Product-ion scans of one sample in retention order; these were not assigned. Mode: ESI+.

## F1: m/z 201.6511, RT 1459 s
160.9487; 100
123.0405; 78
160.9738; 72
181.1346; 66
82.0169; 46
183.9548; 42
143.9551; 41
190.1401; 34
160.9570; 31
57.0730; 31
114.9588; 23
113.1337; 21
85.1138; 18
109.1086; 15
71.0879; 12
147.1070; 12
138.9597; 11
114.9704; 10
95.0881; 8
152.0618; 6
109.1005; 5
99.9653; 5

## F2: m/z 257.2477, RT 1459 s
257.2457; 100
239.1973; 20
145.1270; 18
239.1627; 7
201.1809; 4
163.0766; 4
153.0088; 4
57.0730; 3
169.1604; 3
219.2097; 2
71.0871; 2
215.8802; 2
144.0007; 2
211.1562; 1

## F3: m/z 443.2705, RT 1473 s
323.2266; 100
443.2722; 32
397.2675; 26
327.1954; 6
341.2305; 6
385.1718; 4
329.1818; 4

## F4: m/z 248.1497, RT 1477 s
187.9997; 100
230.0289; 35
189.0018; 23
159.9758; 23
146.9744; 23
143.9959; 21
213.1400; 20
206.0750; 20
188.9846; 18
160.9729; 14
207.0127; 14
230.0760; 13
95.0844; 12
199.1332; 12
202.0455; 11
187.0005; 11
109.1049; 10
145.9822; 10
143.9629; 10
206.9183; 10
203.0139; 10
188.0265; 10

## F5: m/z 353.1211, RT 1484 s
172.1149; 100
204.0859; 36
116.0532; 29
148.0256; 4

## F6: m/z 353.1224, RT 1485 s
172.1168; 100
204.0882; 48
116.0546; 20
148.0247; 6
335.3378; 5
335.2940; 4

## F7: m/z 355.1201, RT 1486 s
172.1130; 100
266.9993; 99
272.8793; 45
254.8655; 35
174.1109; 33
116.0530; 33
204.0889; 24
206.0854; 24
258.8667; 21
295.8913; 18
281.0475; 17
118.0479; 15
313.8988; 14
73.0470; 13
173.1211; 11
337.2077; 8
205.0834; 8
337.2924; 6
337.2711; 6
200.8609; 6
175.1525; 6
255.0453; 6

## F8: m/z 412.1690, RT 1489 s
60.0575; 100
279.2149; 44
371.1660; 35
172.1157; 26
376.3167; 17
204.0817; 16
313.1642; 15
330.1856; 11
320.2372; 11
371.1946; 11
395.3564; 10
376.1957; 10
376.3490; 10
325.2100; 9
130.1582; 8
377.3007; 7
366.1537; 7
353.1844; 7
329.1694; 7
380.9640; 5
353.1520; 5

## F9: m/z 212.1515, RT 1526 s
171.0483; 100
194.1592; 55
195.1235; 47
162.1228; 43
176.1478; 43
137.9613; 34
194.1061; 32
143.0178; 29
89.0607; 29
138.9634; 29
59.0519; 26
166.1216; 26
60.0492; 25
97.9959; 24
170.9955; 20
95.0891; 18
56.9687; 16
171.1594; 16
165.8944; 16
166.0465; 16
124.0763; 15
202.9261; 13

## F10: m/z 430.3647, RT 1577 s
60.0571; 100
342.0167; 57
311.2934; 54
216.1213; 45
341.0139; 38
412.0599; 21
311.2820; 14
307.2389; 13
216.1306; 11
384.1698; 10
366.1355; 10
148.0625; 9
348.1410; 5
342.1727; 5
268.2559; 4

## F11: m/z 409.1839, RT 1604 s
172.1152; 100
204.0878; 26
116.0534; 19
391.3588; 5
409.1833; 4

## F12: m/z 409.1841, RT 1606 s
172.1149; 100
204.0893; 28
116.0522; 21

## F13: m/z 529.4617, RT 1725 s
529.4624; 100
487.4542; 52
235.1683; 32
219.1771; 29
259.1667; 7
167.0698; 7
149.0578; 4
163.1155; 4
161.0984; 4
233.1813; 3
417.3204; 2
221.1207; 2

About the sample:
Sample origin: Aspergillus sydowii
MS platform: TripleTOF 5600
Treatment: 5.13 M NaCl
Material: culture supernatant
Strain: EXF-12860
Method: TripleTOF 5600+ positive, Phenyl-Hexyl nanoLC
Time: 4 days
Dataset: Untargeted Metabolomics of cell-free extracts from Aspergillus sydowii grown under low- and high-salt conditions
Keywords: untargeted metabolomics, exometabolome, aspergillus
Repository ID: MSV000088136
